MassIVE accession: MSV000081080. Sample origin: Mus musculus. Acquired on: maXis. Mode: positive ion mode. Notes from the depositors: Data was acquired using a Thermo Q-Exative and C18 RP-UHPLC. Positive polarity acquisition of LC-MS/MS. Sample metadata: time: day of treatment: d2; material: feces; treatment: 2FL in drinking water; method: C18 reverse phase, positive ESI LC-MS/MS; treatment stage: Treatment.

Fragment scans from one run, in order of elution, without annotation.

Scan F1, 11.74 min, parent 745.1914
745.1885   100 | 679.4748   12 | 725.5002   12 | 726.2073   10 | 496.8373   9 | 373.2446   8 | 467.3108   8 | 737.5056   8 | 739.9472   7 | 726.1666   7 | 611.4376   7 | 740.2352   6 | 242.9996   6 | 583.8986   6 | 726.5016   6 | 726.8771   6 | 380.2416   6 | 555.3886   6

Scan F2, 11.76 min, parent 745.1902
745.1862   100 | 438.2957   11 | 725.8392   11 | 467.3102   10 | 679.4652   10 | 409.2754   9 | 525.3561   9 | 447.2998   9 | 737.5197   8 | 496.3425   7 | 729.2645   7 | 725.5095   7 | 157.1241   7 | 721.6665   7 | 496.8426   6 | 344.2292   6 | 163.0023   6 | 374.2454   6

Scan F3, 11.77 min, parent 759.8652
759.8641   100 | 409.2635   10 | 728.1590   9 | 431.2927   8 | 430.2873   7 | 489.3362   7 | 380.2502   7 | 467.8317   7 | 223.8120   7 | 755.3212   7 | 518.3532   7 | 574.8922   7 | 737.5160   6 | 117.0935   6 | 155.0428   6 | 157.1054   6 | 139.0795   6 | 315.2027   6

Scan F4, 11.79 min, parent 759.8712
759.8690   100 | 496.3381   12 | 433.2916   11 | 467.3055   11 | 431.2880   9 | 576.3907   9 | 186.1270   9 | 554.3932   9 | 663.4684   8 | 632.4453   8 | 752.0817   7 | 496.8354   7 | 524.3763   7 | 680.4673   7 | 409.8003   7 | 663.4326   6 | 380.7510   6 | 740.2545   6

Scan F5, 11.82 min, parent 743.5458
409.2747   100 | 737.5119   61 | 447.3039   58 | 438.2919   57 | 438.7942   56 | 505.3463   55 | 554.8788   47 | 496.8429   46 | 679.4791   45 | 621.4352   44 | 740.8495   43 | 728.5295   42 | 496.3480   41 | 342.2307   41 | 175.1382   40 | 583.3987   40 | 186.1291   40 | 380.2586   40

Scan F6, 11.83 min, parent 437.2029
437.2039   100 | 325.2212   32 | 303.1247   26 | 435.3333   20 | 90.9784   19 | 128.9832   18 | 247.0220   18 | 163.0013   18 | 203.0058   17 | 189.0139   17 | 175.9273   16 | 174.9899   16 | 255.2124   16 | 226.9604   16 | 300.1767   16 | 173.0152   15 | 201.0432   15 | 388.2175   15

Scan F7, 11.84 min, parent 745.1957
745.1948   100 | 409.2753   7 | 737.5254   5 | 380.2578   5 | 438.2993   5 | 447.3022   5 | 496.3430   4 | 467.8139   4 | 496.8452   4 | 554.3759   4 | 583.4080   4 | 563.3840   4 | 525.3600   4 | 157.1138   3 | 467.3280   3 | 313.2100   3 | 322.7141   3 | 389.2593   3

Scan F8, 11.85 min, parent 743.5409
680.4955   100 | 467.3225   86 | 525.3609   78 | 389.2633   67 | 313.2057   56 | 737.5190   56 | 496.3431   56 | 409.2744   53 | 438.2982   53 | 621.4412   49 | 525.8622   48 | 380.2519   48 | 496.8354   45 | 583.3972   44 | 554.3837   44 | 380.7578   40 | 505.3487   39 | 439.7940   38

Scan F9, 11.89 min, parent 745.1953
745.1950   100 | 438.3015   6 | 438.7977   4 | 496.3437   4 | 447.3078   3 | 408.2656   3 | 525.3654   3 | 467.8206   3 | 563.3903   3 | 233.1805   3 | 371.2582   3 | 409.2743   3 | 526.3589   3 | 380.2556   2 | 322.2049   2 | 410.2733   2 | 679.4777   2 | 740.4435   2

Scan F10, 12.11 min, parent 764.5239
764.5275   100 | 438.2944   19 | 371.2335   17 | 186.1285   16 | 699.4824   15 | 563.3745   14 | 505.3352   14 | 342.2342   13 | 158.9666   12 | 400.2697   11 | 525.3465   11 | 219.0630   11 | 390.2483   11 | 157.1063   11 | 679.4695   10 | 274.9327   10 | 641.4476   10 | 743.7531   10

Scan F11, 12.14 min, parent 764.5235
764.5264   100 | 525.8445   11 | 438.2865   10 | 313.1982   9 | 438.7875   9 | 525.3622   8 | 762.7625   8 | 87.0452   7 | 164.0030   7 | 408.2587   7 | 447.2885   7 | 467.3264   7 | 497.3371   7 | 554.3820   7 | 743.9924   7 | 269.1002   7 | 526.3575   6 | 351.2221   6

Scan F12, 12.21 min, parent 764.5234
764.5240   100 | 438.7890   13 | 467.3065   7 | 496.3286   6 | 447.2890   5 | 313.1976   5 | 467.8080   5 | 525.3461   5 | 612.3993   5 | 438.2760   5 | 554.3795   4 | 622.4479   4 | 448.3022   4 | 563.3868   4 | 495.8924   3 | 409.2761   3 | 679.4539   3 | 611.9236   3

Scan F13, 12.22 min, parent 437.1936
437.1890   100 | 435.3334   18 | 158.9617   15 | 201.0876   15 | 191.9007   14 | 136.0995   13 | 178.9176   12 | 185.0912   11 | 143.0269   11 | 239.0542   11 | 373.2318   11 | 327.2235   10 | 303.1337   10 | 307.3269   10 | 425.8704   10 | 395.2188   10 | 203.0703   9 | 207.0769   9

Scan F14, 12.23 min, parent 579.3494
579.3484   100 | 443.1423   15 | 153.0169   12 | 344.2304   11 | 119.0875   10 | 200.8678   10 | 328.2437   10 | 327.2298   9 | 373.2372   9 | 577.3797   9 | 184.8914   9 | 315.1983   9 | 327.2680   8 | 175.0459   8 | 233.0708   8 | 360.2465   8 | 386.1305   8 | 139.0302   8

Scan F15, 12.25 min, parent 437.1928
437.1928   100 | 327.2331   23 | 81.0697   16 | 435.3211   15 | 185.8900   14 | 108.0882   13 | 301.1446   13 | 132.9887   12 | 277.1324   12 | 373.2203   12 | 303.1195   11 | 391.1076   11 | 147.0804   11 | 234.9960   11 | 365.1570   11 | 163.0015   10 | 255.0593   10 | 411.2699   10

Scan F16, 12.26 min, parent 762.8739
496.3311   100 | 175.1347   99 | 400.2584   75 | 186.1231   74 | 409.2670   74 | 525.8495   73 | 758.6278   73 | 554.8654   72 | 737.5076   67 | 380.2443   59 | 322.2062   56 | 467.3113   55 | 267.1826   53 | 137.1124   50 | 371.2719   50 | 746.5915   50 | 691.4614   49 | 411.2820   48

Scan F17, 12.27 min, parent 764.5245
764.5256   100 | 525.3569   7 | 438.7909   6 | 429.2873   5 | 389.2567   5 | 496.3275   5 | 525.8587   5 | 409.2738   5 | 680.4578   4 | 554.3687   4 | 612.9079   4 | 563.3843   4 | 371.2464   4 | 458.8053   4 | 721.7139   3 | 466.3030   3 | 115.0762   3 | 438.3028   3

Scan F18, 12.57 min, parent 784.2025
784.2046   100 | 409.2598   69 | 429.2739   39 | 746.9702   35 | 583.9199   33 | 294.9595   33 | 389.2440   33 | 259.0914   31 | 273.1748   31 | 690.4619   31 | 248.1663   30 | 350.9082   30 | 555.3682   30 | 778.0777   29 | 481.1896   29 | 380.2536   28 | 719.4963   28 | 621.3979   28

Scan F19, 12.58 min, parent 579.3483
579.3516   100 | 277.1054   16 | 360.7214   12 | 273.0927   11 | 413.0868   11 | 319.2260   11 | 192.9537   11 | 327.2234   11 | 387.3143   11 | 431.2484   11 | 275.0838   10 | 287.1490   10 | 184.0214   10 | 305.2423   10 | 374.0995   10 | 347.1386   9 | 183.0949   9 | 291.0021   9

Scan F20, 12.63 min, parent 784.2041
784.2012   100 | 467.8183   56 | 467.3184   38 | 342.2009   19 | 438.2926   18 | 186.1241   18 | 247.8410   18 | 468.3430   18 | 438.7915   17 | 554.3746   17 | 429.2861   16 | 447.2977   16 | 555.1959   16 | 496.8315   16 | 555.3505   16 | 239.0110   16 | 261.1051   15 | 400.7628   15

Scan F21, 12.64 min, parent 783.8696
783.8706   100 | 313.1951   18 | 351.2330   16 | 429.8015   16 | 525.3376   16 | 495.3127   15 | 762.6631   15 | 467.2857   15 | 247.8350   14 | 493.9156   14 | 235.1727   14 | 525.8607   13 | 343.2440   13 | 315.1928   12 | 389.2508   12 | 522.0872   12 | 641.9262   12 | 409.2733   12

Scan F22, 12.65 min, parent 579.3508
579.3487   100 | 343.2196   17 | 184.8830   14 | 274.9657   14 | 328.2381   13 | 539.4768   12 | 283.0846   12 | 319.2218   12 | 327.2260   12 | 251.0122   11 | 158.9725   11 | 187.1443   11 | 344.2304   11 | 444.1587   11 | 184.9831   11 | 445.2319   11 | 255.0650   10 | 140.0752   10

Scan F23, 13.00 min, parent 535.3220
535.3229   100 | 158.9607   16 | 135.0023   15 | 533.4909   13 | 195.0585   13 | 533.3415   12 | 233.1346   12 | 233.0041   11 | 489.3933   11 | 185.0155   11 | 334.9949   11 | 155.0306   11 | 389.0384   11 | 314.1709   10 | 174.0426   10 | 186.9893   10 | 162.9978   10 | 184.8857   9

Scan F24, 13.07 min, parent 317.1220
317.1210   100 | 133.9314   33 | 135.9275   27 | 315.1418   20 | 91.0634   16 | 233.8557   16 | 148.9848   13 | 110.9132   12 | 196.8815   12 | 246.8878   12 | 315.1807   12 | 215.1208   12 | 231.8678   11 | 151.9417   11 | 262.1088   11 | 221.1071   10 | 201.1668   10 | 254.8728   10

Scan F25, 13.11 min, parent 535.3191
535.3240   100 | 301.2094   18 | 377.2990   15 | 184.9752   14 | 230.9848   14 | 254.0389   13 | 355.0589   13 | 196.0094   13 | 267.0725   12 | 299.0339   12 | 191.0234   12 | 533.3906   12 | 205.0027   12 | 371.1613   12 | 233.0135   12 | 193.1228   11 | 271.1129   11 | 232.9801   11

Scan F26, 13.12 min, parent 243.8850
142.1602   100 | 242.2851   88 | 100.1121   66 | 186.2232   33 | 143.1644   29 | 187.2233   27 | 184.2081   24 | 192.8785   24 | 196.1152   21 | 129.1495   20 | 175.0382   19 | 169.0851   19 | 95.9925   17 | 101.1154   17 | 212.1281   16 | 166.0793   16 | 124.0897   16 | 198.9959   16

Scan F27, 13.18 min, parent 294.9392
115.9653   100 | 117.9615   68 | 179.1039   16 | 119.9537   15 | 116.9738   15 | 255.3203   14 | 211.9442   14 | 293.0987   14 | 293.1704   14 | 98.9619   13 | 133.9705   13 | 174.0794   13 | 247.9696   13 | 254.2948   12 | 135.9649   12 | 149.0616   12 | 150.9632   11 | 220.1532   11

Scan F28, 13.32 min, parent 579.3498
579.3482   100 | 327.2263   14 | 444.1542   13 | 374.2300   11 | 322.8800   10 | 277.0655   10 | 137.1329   9 | 288.2345   9 | 328.2569   9 | 403.1374   9 | 221.0028   9 | 290.9341   9 | 405.1836   9 | 445.1299   9 | 222.0058   8 | 323.1516   8 | 443.3324   8 | 237.0109   8

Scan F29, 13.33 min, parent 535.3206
535.3253   100 | 533.3304   16 | 301.2151   13 | 158.9602   11 | 199.0612   11 | 133.0686   10 | 172.1224   10 | 340.1696   9 | 360.2833   9 | 263.1323   9 | 226.0703   9 | 382.2792   9 | 408.7890   8 | 249.9009   8 | 403.2372   8 | 428.3178   8 | 228.9730   8 | 419.5056   8

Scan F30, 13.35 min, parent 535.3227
535.3231   100 | 233.0762   14 | 124.0892   13 | 301.2099   12 | 189.0139   11 | 315.0409   11 | 220.9968   10 | 329.2516   10 | 367.7970   10 | 491.2975   10 | 519.2186   10 | 135.0042   10 | 233.0307   10 | 369.1287   10 | 442.7967   10 | 130.1609   10 | 140.0395   10 | 489.3098   10

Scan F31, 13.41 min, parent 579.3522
579.3504   100 | 255.0557   22 | 443.1476   19 | 327.2292   17 | 360.2087   13 | 249.9141   12 | 247.0968   12 | 331.1563   12 | 157.0166   11 | 395.0092   11 | 343.2165   11 | 345.1936   11 | 155.0390   11 | 411.2173   10 | 111.0115   10 | 118.0960   10 | 328.8703   10 | 465.1865   10

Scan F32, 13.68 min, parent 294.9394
115.9653   100 | 117.9593   28 | 133.9728   15 | 247.9695   15 | 119.9587   13 | 158.9649   12 | 229.9563   11 | 254.2896   10 | 159.0020   9 | 85.0299   9 | 116.9704   8 | 130.9543   8 | 142.1608   8 | 197.1022   8 | 112.9641   8 | 118.9295   8 | 293.2800   8 | 90.9801   8

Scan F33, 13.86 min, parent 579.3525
579.3488   100 | 343.2211   18 | 327.2227   16 | 141.0418   14 | 299.1268   13 | 363.2569   13 | 185.0104   13 | 341.2045   13 | 577.3307   12 | 373.2379   11 | 356.9457   11 | 345.2009   10 | 576.9582   10 | 155.0378   10 | 327.0025   10 | 251.0158   10 | 361.1457   10 | 445.1739   9

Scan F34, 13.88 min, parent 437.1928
437.1936   100 | 435.3272   24 | 327.2268   23 | 135.0112   16 | 204.0808   15 | 261.1273   13 | 257.1049   12 | 299.1486   12 | 201.0929   12 | 158.9679   12 | 255.0753   11 | 420.1903   11 | 337.1298   11 | 435.2911   11 | 160.9869   11 | 304.1285   11 | 435.4073   11 | 399.1840   10
